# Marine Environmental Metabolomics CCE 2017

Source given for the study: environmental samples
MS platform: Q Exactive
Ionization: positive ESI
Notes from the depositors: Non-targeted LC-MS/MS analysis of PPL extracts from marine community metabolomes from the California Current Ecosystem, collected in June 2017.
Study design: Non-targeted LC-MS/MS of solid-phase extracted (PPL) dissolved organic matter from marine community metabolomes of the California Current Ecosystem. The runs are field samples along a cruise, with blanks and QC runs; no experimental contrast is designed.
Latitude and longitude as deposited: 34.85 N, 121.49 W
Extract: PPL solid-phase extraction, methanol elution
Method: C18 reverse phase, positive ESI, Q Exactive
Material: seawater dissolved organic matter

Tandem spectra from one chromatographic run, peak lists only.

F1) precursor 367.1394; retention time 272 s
367.139 ... 963
349.168 ... 434
349.130 ... 897
331.155 ... 568
331.118 ... 632
321.134 ... 550
313.143 ... 317
303.158 ... 476
303.123 ... 999
285.148 ... 514
285.112 ... 600
275.128 ... 534
261.112 ... 379
259.133 ... 332
257.118 ... 594
243.138 ... 369
243.102 ... 391
229.122 ... 471
217.122 ... 299
215.107 ... 470
213.128 ... 328
201.091 ... 327
199.112 ... 290
187.112 ... 358
173.096 ... 339
171.117 ... 341
157.101 ... 355
145.102 ... 301

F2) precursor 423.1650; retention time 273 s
423.166 ... 999
405.159 ... 809
405.116 ... 313
387.145 ... 685
377.164 ... 292
369.131 ... 329
359.150 ... 706
359.112 ... 249
345.133 ... 244
341.139 ... 616
331.156 ... 277
323.128 ... 345
313.143 ... 561
299.128 ... 396
295.133 ... 392
271.133 ... 303
269.118 ... 318
267.138 ... 405
257.116 ... 279
253.123 ... 310
241.123 ... 284
239.108 ... 255
227.107 ... 269
211.112 ... 261
199.112 ... 252
175.076 ... 245
173.096 ... 251
109.065 ... 298

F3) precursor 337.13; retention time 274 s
337.128 ... 999
319.157 ... 703
319.119 ... 681
301.143 ... 509
301.108 ... 399
291.160 ... 280
291.123 ... 551
273.149 ... 542
273.113 ... 666
255.138 ... 344
245.117 ... 500
231.138 ... 301
231.102 ... 374
229.123 ... 283
227.107 ... 404
217.121 ... 300
213.128 ... 294
203.106 ... 361
199.112 ... 349
187.112 ... 286
185.133 ... 271
185.097 ... 308
175.112 ... 278
173.096 ... 297
171.117 ... 308
159.117 ... 364
157.101 ... 365
145.101 ... 281

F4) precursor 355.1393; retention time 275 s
337.129 ... 889
319.155 ... 404
319.118 ... 877
309.134 ... 504
301.107 ... 397
291.123 ... 999
277.107 ... 367
273.148 ... 359
273.112 ... 834
263.127 ... 428
259.097 ... 329
249.111 ... 323
245.117 ... 756
231.102 ... 480
229.122 ... 313
227.107 ... 326
217.123 ... 430
217.087 ... 313
213.092 ... 320
203.107 ... 485
201.127 ... 340
199.112 ... 326
189.091 ... 353
187.112 ... 435
171.117 ... 334
161.097 ... 351
159.117 ... 356
119.086 ... 324

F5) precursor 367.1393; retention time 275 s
351.146 ... 808
351.107 ... 350
333.134 ... 927
323.150 ... 482
315.123 ... 541
305.138 ... 999
305.102 ... 392
291.123 ... 370
287.128 ... 984
273.113 ... 340
269.117 ... 350
263.127 ... 344
259.133 ... 661
245.117 ... 585
243.139 ... 338
241.123 ... 507
231.138 ... 353
231.102 ... 357
227.107 ... 365
217.123 ... 482
215.108 ... 343
203.107 ... 362
199.112 ... 384
189.091 ... 358
175.112 ... 360
173.096 ... 382
171.117 ... 389
161.096 ... 373

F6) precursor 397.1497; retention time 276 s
397.145 ... 794
379.137 ... 881
361.129 ... 784
351.145 ... 599
343.155 ... 404
343.117 ... 402
333.133 ... 999
319.118 ... 416
315.158 ... 456
315.122 ... 920
305.138 ... 386
301.107 ... 410
287.128 ... 806
273.112 ... 549
271.133 ... 384
269.117 ... 467
259.132 ... 375
259.096 ... 406
255.102 ... 365
245.117 ... 470
243.138 ... 398
241.123 ... 410
231.102 ... 400
229.122 ... 399
227.107 ... 533
217.123 ... 417
213.128 ... 379
187.112 ... 378

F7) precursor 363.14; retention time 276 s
363.145 ... 999
345.174 ... 187
345.135 ... 360
327.160 ... 132
327.124 ... 219
317.139 ... 328
299.164 ... 150
299.128 ... 362
281.117 ... 143
271.133 ... 280
257.116 ... 153
255.139 ... 116
253.123 ... 205
243.138 ... 139
243.101 ... 123
239.107 ... 155
229.122 ... 139
227.107 ... 140
225.128 ... 143
215.107 ... 121
213.128 ... 132
211.112 ... 191
199.112 ... 138
197.133 ... 136
183.117 ... 148
173.096 ... 135
171.117 ... 168
157.101 ... 133

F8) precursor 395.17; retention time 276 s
395.173 ... 999
377.163 ... 850
377.124 ... 810
359.150 ... 766
359.112 ... 533
349.126 ... 578
341.139 ... 404
331.155 ... 826
331.118 ... 828
313.143 ... 736
313.107 ... 584
303.123 ... 483
299.128 ... 357
295.133 ... 410
285.148 ... 536
285.112 ... 475
271.132 ... 486
257.117 ... 538
253.123 ... 419
243.139 ... 376
243.101 ... 489
239.107 ... 383
229.123 ... 436
227.107 ... 458
215.108 ... 441
199.111 ... 363
173.096 ... 374
171.117 ... 371

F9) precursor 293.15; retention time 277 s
293.148 ... 999
276.123 ... 150
275.133 ... 166
248.128 ... 502
247.141 ... 94
247.136 ... 97
232.134 ... 170
230.118 ... 195
229.122 ... 133
215.107 ... 109
204.139 ... 133
202.123 ... 400
201.127 ... 90
201.091 ... 100
196.097 ... 591
187.112 ... 168
181.098 ... 135
178.087 ... 615
164.071 ... 300
159.117 ... 164
159.081 ... 94
157.102 ... 93
145.101 ... 92
124.076 ... 109
119.086 ... 89
112.076 ... 481
98.060 ... 207
95.049 ... 98

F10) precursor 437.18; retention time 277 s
419.185 ... 734
419.135 ... 987
401.165 ... 999
391.134 ... 595
373.169 ... 838
373.125 ... 851
359.150 ... 484
355.154 ... 858
355.121 ... 646
345.135 ... 581
337.144 ... 475
327.160 ... 717
327.123 ... 628
313.144 ... 674
309.149 ... 501
299.128 ... 567
281.117 ... 563
267.102 ... 478
257.118 ... 571
255.138 ... 474
253.123 ... 509
241.122 ... 496
215.107 ... 498
199.112 ... 480
173.097 ... 497
157.101 ... 490
109.065 ... 561
95.049 ... 498

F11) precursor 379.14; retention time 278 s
379.138 ... 999
361.169 ... 356
361.130 ... 497
343.156 ... 275
343.119 ... 273
333.134 ... 360
315.159 ... 335
315.123 ... 457
297.149 ... 255
297.112 ... 233
287.128 ... 348
273.112 ... 191
271.133 ... 167
269.154 ... 201
269.118 ... 260
255.138 ... 205
255.101 ... 179
245.117 ... 179
241.122 ... 236
227.107 ... 242
225.129 ... 181
211.112 ... 177
199.112 ... 209
185.096 ... 210
183.117 ... 175
173.097 ... 174
171.117 ... 182
157.102 ... 168

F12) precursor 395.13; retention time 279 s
395.132 ... 999
377.163 ... 595
377.123 ... 453
359.150 ... 585
359.112 ... 291
349.166 ... 341
349.129 ... 337
341.140 ... 304
331.154 ... 596
331.118 ... 490
313.143 ... 518
313.107 ... 284
303.123 ... 304
285.148 ... 348
285.112 ... 305
271.133 ... 331
257.117 ... 290
253.123 ... 272
243.138 ... 265
241.123 ... 263
229.123 ... 321
227.107 ... 255
225.128 ... 314
223.181 ... 283
215.107 ... 349
185.096 ... 259
173.097 ... 254
157.101 ... 298

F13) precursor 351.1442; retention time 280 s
351.145 ... 999
333.172 ... 266
333.135 ... 691
315.159 ... 224
315.123 ... 381
305.139 ... 472
291.124 ... 209
287.164 ... 200
287.128 ... 610
269.117 ... 345
259.133 ... 349
245.117 ... 290
243.139 ... 247
241.122 ... 363
231.101 ... 216
227.107 ... 305
217.122 ... 228
213.127 ... 252
213.092 ... 191
203.107 ... 220
199.112 ... 305
187.112 ... 188
185.096 ... 201
173.096 ... 219
171.117 ... 272
159.117 ... 198
157.101 ... 290
145.101 ... 202

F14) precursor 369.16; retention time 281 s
351.145 ... 956
333.134 ... 890
323.151 ... 375
315.123 ... 554
305.138 ... 999
305.102 ... 367
287.128 ... 857
277.107 ... 306
273.112 ... 349
269.118 ... 416
259.133 ... 691
245.117 ... 526
241.123 ... 423
231.138 ... 410
231.101 ... 407
227.107 ... 355
217.122 ... 404
217.087 ... 316
215.108 ... 345
203.107 ... 384
199.112 ... 331
191.107 ... 315
187.112 ... 318
185.097 ... 312
173.096 ... 420
171.117 ... 351
161.096 ... 369
157.101 ... 350

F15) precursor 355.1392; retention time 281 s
355.138 ... 531
337.129 ... 861
319.154 ... 459
319.118 ... 613
309.131 ... 476
301.144 ... 387
301.107 ... 319
291.123 ... 999
277.108 ... 294
273.149 ... 403
273.112 ... 729
263.128 ... 426
245.117 ... 648
231.139 ... 296
231.102 ... 414
229.122 ... 340
227.107 ... 385
217.123 ... 337
203.107 ... 493
201.128 ... 315
199.112 ... 362
189.091 ... 341
185.096 ... 306
175.112 ... 333
173.096 ... 327
161.096 ... 330
145.101 ... 315
119.086 ... 287

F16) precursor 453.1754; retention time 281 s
453.181 ... 999
447.346 ... 367
435.170 ... 693
417.156 ... 570
399.142 ... 364
389.163 ... 504
389.123 ... 319
375.145 ... 292
371.150 ... 616
357.135 ... 293
353.138 ... 314
343.157 ... 435
343.120 ... 346
329.139 ... 440
325.144 ... 374
311.127 ... 342
307.132 ... 320
297.148 ... 295
283.133 ... 399
269.117 ... 294
253.123 ... 312
227.108 ... 419
215.108 ... 311
201.092 ... 302
173.096 ... 303
157.101 ... 324
135.080 ... 342
107.086 ... 290

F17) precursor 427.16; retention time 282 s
409.148 ... 637
391.137 ... 959
381.154 ... 324
373.171 ... 356
373.124 ... 499
363.144 ... 999
349.128 ... 401
345.134 ... 874
331.117 ... 363
327.160 ... 319
327.123 ... 546
317.139 ... 616
303.122 ... 536
301.144 ... 329
299.128 ... 376
285.112 ... 539
271.133 ... 507
257.118 ... 465
243.102 ... 449
241.123 ... 327
239.108 ... 376
229.123 ... 360
215.107 ... 348
189.091 ... 338
187.112 ... 410
173.096 ... 433
163.076 ... 331
135.080 ... 429

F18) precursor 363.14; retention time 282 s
363.145 ... 999
345.174 ... 229
345.135 ... 374
327.160 ... 161
327.124 ... 244
317.139 ... 393
299.164 ... 195
299.128 ... 407
285.114 ... 140
281.118 ... 168
271.134 ... 235
257.116 ... 216
253.123 ... 203
243.100 ... 130
239.144 ... 128
239.107 ... 144
229.122 ... 201
225.127 ... 200
215.107 ... 125
213.128 ... 126
211.112 ... 206
199.111 ... 131
187.112 ... 125
185.097 ... 130
183.117 ... 141
173.097 ... 123
171.117 ... 154
157.102 ... 154

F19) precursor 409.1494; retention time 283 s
409.146 ... 999
391.136 ... 608
373.171 ... 212
373.125 ... 409
363.142 ... 385
355.116 ... 184
345.170 ... 178
345.131 ... 598
331.116 ... 177
327.157 ... 275
327.120 ... 410
317.137 ... 259
301.141 ... 179
299.125 ... 378
285.110 ... 277
281.115 ... 224
271.131 ... 222
257.117 ... 199
255.138 ... 190
243.101 ... 183
241.123 ... 200
239.107 ... 182
229.122 ... 231
225.127 ... 174
211.112 ... 218
187.112 ... 185
173.097 ... 198
109.065 ... 174

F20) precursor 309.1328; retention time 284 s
309.135 ... 999
291.124 ... 748
273.148 ... 271
273.113 ... 493
263.128 ... 640
245.153 ... 219
245.117 ... 729
231.102 ... 383
227.107 ... 328
217.123 ... 630
203.107 ... 636
201.128 ... 269
199.112 ... 367
189.091 ... 326
185.097 ... 229
175.112 ... 343
173.133 ... 264
173.097 ... 253
171.117 ... 330
161.096 ... 365
159.117 ... 330
157.101 ... 375
145.102 ... 318
133.102 ... 226
131.086 ... 227
119.086 ... 299
109.065 ... 241
83.049 ... 222

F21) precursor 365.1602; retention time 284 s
365.162 ... 999
348.182 ... 809
347.152 ... 839
347.113 ... 390
329.139 ... 517
321.181 ... 328
319.155 ... 601
319.118 ... 451
304.190 ... 719
301.144 ... 852
301.107 ... 473
287.129 ... 338
283.133 ... 567
281.149 ... 329
273.149 ... 398
273.113 ... 342
259.134 ... 398
255.139 ... 448
245.117 ... 274
241.122 ... 426
227.107 ... 381
215.107 ... 299
213.128 ... 409
203.107 ... 275
199.112 ... 303
171.117 ... 336
157.101 ... 392
145.101 ... 317

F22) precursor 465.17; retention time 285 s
447.348 ... 512
447.168 ... 992
429.153 ... 758
419.172 ... 385
411.144 ... 371
401.163 ... 999
387.146 ... 363
383.148 ... 853
373.167 ... 382
355.155 ... 504
341.140 ... 401
337.144 ... 497
323.128 ... 392
313.143 ... 450
295.132 ... 469
283.133 ... 413
253.122 ... 445
229.123 ... 361
223.113 ... 370
217.086 ... 380
213.091 ... 426
201.092 ... 360
191.071 ... 433
147.081 ... 368
121.065 ... 441
107.086 ... 453
105.070 ... 429
95.049 ... 561

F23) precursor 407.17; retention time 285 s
407.174 ... 999
389.163 ... 498
389.123 ... 301
371.149 ... 311
361.168 ... 259
361.127 ... 235
343.155 ... 470
343.119 ... 255
329.139 ... 291
325.144 ... 272
315.160 ... 228
315.123 ... 232
301.143 ... 168
297.148 ... 244
297.112 ... 191
287.128 ... 189
283.133 ... 266
279.138 ... 169
269.150 ... 174
269.118 ... 276
255.138 ... 187
241.122 ... 211
229.122 ... 163
227.107 ... 188
211.112 ... 200
171.117 ... 163
157.101 ... 168
109.065 ... 174

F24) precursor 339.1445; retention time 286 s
339.145 ... 805
321.135 ... 970
303.159 ... 300
303.123 ... 708
293.138 ... 455
275.128 ... 999
261.113 ... 570
257.154 ... 297
257.118 ... 575
247.133 ... 490
233.117 ... 369
231.138 ... 370
229.122 ... 568
219.102 ... 299
217.122 ... 276
215.107 ... 429
201.091 ... 339
187.112 ... 486
177.091 ... 318
175.112 ... 293
173.096 ... 418
171.117 ... 336
161.096 ... 290
159.117 ... 382
159.081 ... 284
157.102 ... 337
145.101 ... 337
133.101 ... 291

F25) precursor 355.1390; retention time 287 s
337.166 ... 321
337.128 ... 718
319.154 ... 469
319.118 ... 675
309.133 ... 385
301.143 ... 370
301.107 ... 363
291.159 ... 404
291.123 ... 999
277.107 ... 343
273.148 ... 405
273.112 ... 737
263.128 ... 414
249.112 ... 337
247.133 ... 318
245.117 ... 801
231.102 ... 513
227.107 ... 395
217.122 ... 479
203.107 ... 474
201.127 ... 326
189.091 ... 359
187.112 ... 345
173.097 ... 372
171.117 ... 306
159.117 ... 336
145.101 ... 314
119.086 ... 333

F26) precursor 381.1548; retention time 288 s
381.155 ... 999
363.145 ... 949
345.134 ... 697
335.149 ... 489
327.123 ... 320
317.138 ... 922
303.123 ... 273
299.164 ... 315
299.128 ... 705
289.144 ... 485
285.112 ... 264
275.128 ... 285
271.133 ... 634
257.117 ... 469
253.122 ... 311
243.138 ... 354
243.101 ... 292
229.123 ... 497
225.128 ... 269
213.127 ... 286
211.112 ... 320
203.107 ... 309
201.091 ... 325
187.112 ... 313
185.133 ... 267
173.097 ... 309
171.117 ... 353
157.101 ... 279

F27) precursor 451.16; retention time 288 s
447.348 ... 475
433.144 ... 999
415.188 ... 421
415.130 ... 593
405.154 ... 438
387.183 ... 448
387.140 ... 740
369.176 ... 525
369.128 ... 640
341.139 ... 567
327.122 ... 490
323.128 ... 418
313.143 ... 386
299.127 ... 413
295.132 ... 424
267.138 ... 369
241.123 ... 383
239.107 ... 368
211.114 ... 407
189.091 ... 394
175.075 ... 363
163.075 ... 424
161.097 ... 359
157.101 ... 385
119.086 ... 392
109.065 ... 529
107.086 ... 410
83.049 ... 377

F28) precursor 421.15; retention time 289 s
421.149 ... 999
403.187 ... 193
403.134 ... 313
385.170 ... 209
385.121 ... 149
375.142 ... 239
357.173 ... 194
357.133 ... 229
339.157 ... 182
339.125 ... 180
329.140 ... 156
313.143 ... 114
311.164 ... 119
311.128 ... 217
295.133 ... 111
283.133 ... 151
255.138 ... 122
251.144 ... 106
237.128 ... 120
227.108 ... 123
223.113 ... 117
211.111 ... 109
199.112 ... 118
189.092 ... 119
173.096 ... 126
171.116 ... 108
157.102 ... 130
119.086 ... 107

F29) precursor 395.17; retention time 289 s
395.173 ... 999
377.162 ... 859
377.123 ... 653
359.150 ... 818
359.112 ... 390
349.167 ... 377
349.129 ... 490
341.139 ... 529
331.155 ... 902
331.118 ... 660
317.140 ... 365
313.143 ... 823
313.107 ... 420
303.123 ... 484
295.132 ... 351
285.149 ... 609
285.113 ... 435
271.133 ... 516
267.138 ... 357
257.118 ... 495
253.123 ... 352
243.139 ... 351
243.101 ... 346
241.123 ... 379
229.122 ... 416
225.128 ... 374
215.107 ... 365
171.117 ... 365

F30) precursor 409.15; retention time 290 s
409.149 ... 999
391.188 ... 250
391.136 ... 566
373.170 ... 235
373.125 ... 399
363.145 ... 337
345.171 ... 384
345.134 ... 528
327.159 ... 304
327.123 ... 422
317.139 ... 273
303.123 ... 217
299.128 ... 359
285.148 ... 219
285.117 ... 222
281.117 ... 215
271.133 ... 248
257.118 ... 302
255.137 ... 207
253.123 ... 244
241.122 ... 229
239.107 ... 239
229.123 ... 241
215.107 ... 234
201.091 ... 210
199.112 ... 208
173.096 ... 223
161.096 ... 219

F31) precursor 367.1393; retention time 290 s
367.138 ... 999
349.166 ... 476
349.129 ... 845
331.154 ... 515
331.118 ... 513
321.134 ... 599
313.143 ... 269
303.159 ... 463
303.123 ... 723
285.149 ... 418
285.112 ... 459
275.128 ... 455
261.111 ... 318
257.154 ... 309
257.118 ... 541
243.138 ... 291
243.102 ... 358
241.122 ... 278
229.122 ... 428
215.107 ... 500
211.112 ... 262
201.091 ... 293
199.112 ... 283
187.111 ... 283
173.096 ... 289
171.117 ... 262
159.117 ... 257
157.101 ... 261

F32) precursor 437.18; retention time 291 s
419.180 ... 999
419.132 ... 628
401.164 ... 936
391.183 ... 524
383.149 ... 520
373.169 ... 885
373.123 ... 766
355.155 ... 775
345.134 ... 455
337.143 ... 506
329.139 ... 449
327.160 ... 537
327.123 ... 552
313.143 ... 616
309.148 ... 531
309.111 ... 447
299.127 ... 493
295.133 ... 433
285.112 ... 475
283.132 ... 522
267.138 ... 469
255.139 ... 438
253.124 ... 520
227.108 ... 427
225.127 ... 455
215.107 ... 452
201.091 ... 473
109.065 ... 557

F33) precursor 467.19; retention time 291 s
449.192 ... 885
447.349 ... 763
431.176 ... 545
413.161 ... 658
403.178 ... 615
403.131 ... 813
385.169 ... 999
385.123 ... 725
375.146 ... 508
367.155 ... 656
357.172 ... 616
343.154 ... 512
339.160 ... 719
325.144 ... 693
311.127 ... 519
265.122 ... 512
211.112 ... 614
187.075 ... 505
183.117 ... 540
177.091 ... 597
175.075 ... 574
163.075 ... 598
123.081 ... 530
119.086 ... 579
109.065 ... 573
107.086 ... 552
105.070 ... 535
95.049 ... 588

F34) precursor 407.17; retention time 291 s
407.172 ... 999
389.163 ... 536
389.123 ... 257
371.150 ... 372
361.168 ... 259
361.126 ... 233
353.139 ... 183
343.155 ... 521
343.118 ... 213
329.141 ... 195
325.144 ... 358
315.159 ... 257
315.122 ... 244
301.143 ... 198
297.148 ... 389
297.112 ... 225
283.133 ... 245
269.153 ... 202
269.120 ... 192
265.123 ... 167
255.138 ... 222
253.122 ... 190
241.123 ... 187
227.107 ... 163
213.092 ... 173
211.112 ... 172
157.101 ... 181
109.065 ... 165

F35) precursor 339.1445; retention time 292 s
339.144 ... 968
321.135 ... 833
303.159 ... 321
303.123 ... 596
293.139 ... 709
275.128 ... 999
261.113 ... 310
257.154 ... 298
257.118 ... 529
247.133 ... 466
243.101 ... 285
233.117 ... 429
231.138 ... 321
229.123 ... 719
215.107 ... 535
201.128 ... 309
187.112 ... 469
177.092 ... 283
173.133 ... 303
173.096 ... 373
171.117 ... 304
161.096 ... 317
159.117 ... 324
157.102 ... 322
139.050 ... 406
133.101 ... 297
119.086 ... 292
111.081 ... 716

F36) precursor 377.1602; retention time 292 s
361.168 ... 999
361.129 ... 951
343.155 ... 789
343.118 ... 470
333.171 ... 426
333.134 ... 774
325.143 ... 348
315.159 ... 854
315.122 ... 829
301.144 ... 419
297.148 ... 742
297.112 ... 526
287.128 ... 672
273.113 ... 371
269.154 ... 463
269.117 ... 558
255.138 ... 405
245.117 ... 362
241.123 ... 536
229.122 ... 405
227.106 ... 466
225.128 ... 373
215.107 ... 424
199.112 ... 398
185.096 ... 376
171.117 ... 362
157.101 ... 410
145.101 ... 356

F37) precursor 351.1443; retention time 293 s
351.144 ... 999
333.171 ... 283
333.134 ... 715
315.159 ... 266
315.123 ... 443
305.139 ... 518
287.164 ... 275
287.128 ... 670
273.113 ... 260
269.117 ... 327
259.133 ... 425
245.117 ... 310
243.138 ... 236
241.123 ... 384
231.138 ... 208
227.107 ... 295
217.122 ... 232
213.128 ... 245
201.128 ... 214
199.112 ... 320
185.096 ... 223
183.117 ... 201
173.096 ... 223
171.117 ... 276
161.096 ... 212
159.117 ... 242
157.101 ... 266
119.086 ... 200

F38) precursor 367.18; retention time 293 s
367.177 ... 570
349.167 ... 524
349.129 ... 988
331.154 ... 607
331.117 ... 551
321.134 ... 655
313.143 ... 418
303.159 ... 680
303.123 ... 999
289.108 ... 344
285.148 ... 526
285.112 ... 532
275.128 ... 673
261.112 ... 415
257.154 ... 363
257.118 ... 670
243.139 ... 418
243.101 ... 492
229.122 ... 418
217.123 ... 325
215.107 ... 481
213.128 ... 305
201.091 ... 341
199.112 ... 309
187.112 ... 360
171.117 ... 369
157.101 ... 329
145.102 ... 324

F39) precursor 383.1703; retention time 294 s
365.161 ... 836
365.123 ... 507
347.150 ... 999
347.113 ... 491
337.128 ... 557
329.139 ... 569
319.154 ... 849
319.118 ... 693
301.143 ... 979
301.107 ... 550
291.123 ... 398
287.128 ... 401
283.133 ... 474
273.149 ... 543
273.112 ... 526
259.132 ... 605
259.096 ... 426
255.138 ... 453
245.118 ... 580
241.123 ... 457
231.138 ... 405
229.122 ... 519
227.108 ... 392
213.128 ... 483
203.107 ... 399
189.091 ... 464
171.117 ... 409
159.081 ... 415

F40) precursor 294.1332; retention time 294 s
294.134 ... 999
276.123 ... 948
258.113 ... 612
248.127 ... 91
230.118 ... 141
220.097 ... 31
204.102 ... 35
202.123 ... 97
190.086 ... 32
150.092 ... 575
139.039 ... 88
138.092 ... 144

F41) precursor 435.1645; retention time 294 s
435.169 ... 999
417.155 ... 326
399.192 ... 137
399.138 ... 197
389.163 ... 202
371.149 ... 291
353.173 ... 121
353.136 ... 155
343.155 ... 145
325.146 ... 210
311.129 ... 192
307.134 ... 153
297.151 ... 151
297.114 ... 126
283.135 ... 133
281.156 ... 113
255.139 ... 134
253.123 ... 123
239.109 ... 129
237.128 ... 141
227.108 ... 112
201.092 ... 123
189.092 ... 119
173.097 ... 122
157.101 ... 119
135.081 ... 112
119.086 ... 125
105.070 ... 111

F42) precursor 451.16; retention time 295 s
451.154 ... 999
447.346 ... 181
433.202 ... 191
433.150 ... 320
415.184 ... 243
415.137 ... 184
405.149 ... 171
397.170 ... 233
387.142 ... 337
369.174 ... 250
369.129 ... 223
359.150 ... 163
351.160 ... 158
341.138 ... 262
327.159 ... 160
323.128 ... 166
313.144 ... 163
283.133 ... 157
281.117 ... 178
267.138 ... 147
211.113 ... 171
201.091 ... 170
199.111 ... 149
161.096 ... 162
159.081 ... 152
135.080 ... 156
109.065 ... 154
83.049 ... 150

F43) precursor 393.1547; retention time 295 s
393.155 ... 999
375.190 ... 129
375.144 ... 475
357.172 ... 139
357.134 ... 270
347.150 ... 284
339.123 ... 116
333.135 ... 127
329.139 ... 421
315.123 ... 153
311.164 ... 120
311.128 ... 223
301.143 ... 201
287.128 ... 157
285.149 ... 129
283.133 ... 240
269.118 ... 185
267.138 ... 110
255.139 ... 158
241.123 ... 202
227.107 ... 139
215.107 ... 117
213.128 ... 115
211.112 ... 114
199.112 ... 117
173.097 ... 114
171.117 ... 109
157.102 ... 152

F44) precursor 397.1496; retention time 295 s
397.144 ... 981
379.185 ... 495
379.137 ... 999
361.168 ... 685
361.130 ... 769
351.144 ... 664
343.119 ... 431
333.172 ... 459
333.135 ... 933
319.120 ... 440
315.160 ... 672
315.124 ... 932
305.140 ... 452
297.150 ... 407
297.113 ... 437
287.129 ... 939
273.113 ... 572
269.118 ... 552
255.103 ... 444
245.118 ... 518
243.139 ... 436
241.123 ... 421
229.122 ... 471
227.107 ... 528
215.108 ... 458
203.107 ... 395
173.096 ... 457
109.065 ... 401

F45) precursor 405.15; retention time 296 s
405.155 ... 999
387.184 ... 138
387.142 ... 303
369.172 ... 127
369.133 ... 148
359.148 ... 194
341.176 ... 145
341.139 ... 267
323.165 ... 100
323.128 ... 145
313.144 ... 152
299.127 ... 111
297.149 ... 106
295.133 ... 142
285.149 ... 95
281.118 ... 109
271.132 ... 94
267.138 ... 135
255.137 ... 105
253.123 ... 134
239.106 ... 99
225.129 ... 96
195.117 ... 98
173.096 ... 102
171.117 ... 91
157.102 ... 118
123.081 ... 93
109.065 ... 98

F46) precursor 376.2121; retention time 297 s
376.212 ... 999
358.203 ... 104
358.172 ... 7
358.137 ... 10
340.192 ... 14
332.223 ... 58
316.191 ... 11
314.211 ... 7
298.180 ... 15
295.118 ... 6
206.118 ... 182
188.108 ... 7
153.091 ... 25
135.080 ... 6
127.076 ... 6
125.096 ... 19
109.101 ... 6
109.065 ... 12
107.086 ... 35
97.101 ... 7
93.070 ... 12

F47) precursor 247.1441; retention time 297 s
247.145 ... 574
230.118 ... 303
229.136 ... 36
218.105 ... 30
212.107 ... 83
202.123 ... 999
200.094 ... 37
184.112 ... 30
176.107 ... 40
174.128 ... 103
174.092 ... 143
148.112 ... 35

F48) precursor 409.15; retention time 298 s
409.148 ... 999
391.179 ... 215
391.135 ... 546
373.170 ... 275
373.124 ... 332
363.144 ... 369
355.153 ... 190
345.171 ... 261
345.134 ... 459
327.159 ... 296
327.123 ... 402
317.139 ... 349
303.122 ... 223
299.164 ... 196
299.128 ... 389
285.112 ... 266
271.133 ... 256
257.117 ... 238
255.138 ... 257
253.123 ... 243
241.123 ... 199
239.107 ... 200
229.123 ... 212
227.108 ... 217
215.107 ... 245
211.112 ... 208
173.096 ... 183
157.101 ... 202

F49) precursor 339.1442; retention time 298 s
339.144 ... 999
321.170 ... 239
321.134 ... 668
303.158 ... 356
303.122 ... 527
293.139 ... 493
275.128 ... 795
261.112 ... 276
257.153 ... 233
257.117 ... 480
247.133 ... 331
233.117 ... 287
231.138 ... 299
229.123 ... 545
219.102 ... 267
215.107 ... 369
205.122 ... 225
201.127 ... 282
201.091 ... 244
191.107 ... 240
187.112 ... 419
173.096 ... 320
171.117 ... 225
159.117 ... 380
145.101 ... 322
133.101 ... 227
119.085 ... 221
107.086 ... 239

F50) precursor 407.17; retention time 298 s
407.172 ... 999
389.162 ... 585
389.122 ... 237
371.151 ... 444
361.167 ... 269
361.128 ... 244
353.139 ... 195
343.155 ... 452
343.118 ... 253
329.139 ... 247
325.144 ... 426
315.159 ... 264
301.144 ... 203
297.148 ... 324
297.113 ... 200
283.133 ... 272
279.138 ... 186
269.118 ... 225
255.138 ... 247
241.123 ... 199
227.107 ... 208
225.128 ... 184
211.113 ... 193
199.112 ... 173
187.112 ... 183
183.117 ... 193
147.080 ... 171
107.086 ... 173

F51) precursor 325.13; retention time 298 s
325.126 ... 999
307.154 ... 566
307.117 ... 618
289.144 ... 463
289.107 ... 419
279.123 ... 617
261.148 ... 481
261.112 ... 698
247.096 ... 321
243.138 ... 408
243.102 ... 402
233.117 ... 579
219.102 ... 580
217.122 ... 381
215.107 ... 606
205.123 ... 322
201.091 ... 404
191.107 ... 381
187.112 ... 388
177.091 ... 326
175.112 ... 370
173.096 ... 518
161.096 ... 317
159.117 ... 438
145.101 ... 402
133.101 ... 354
119.086 ... 378
95.086 ... 343
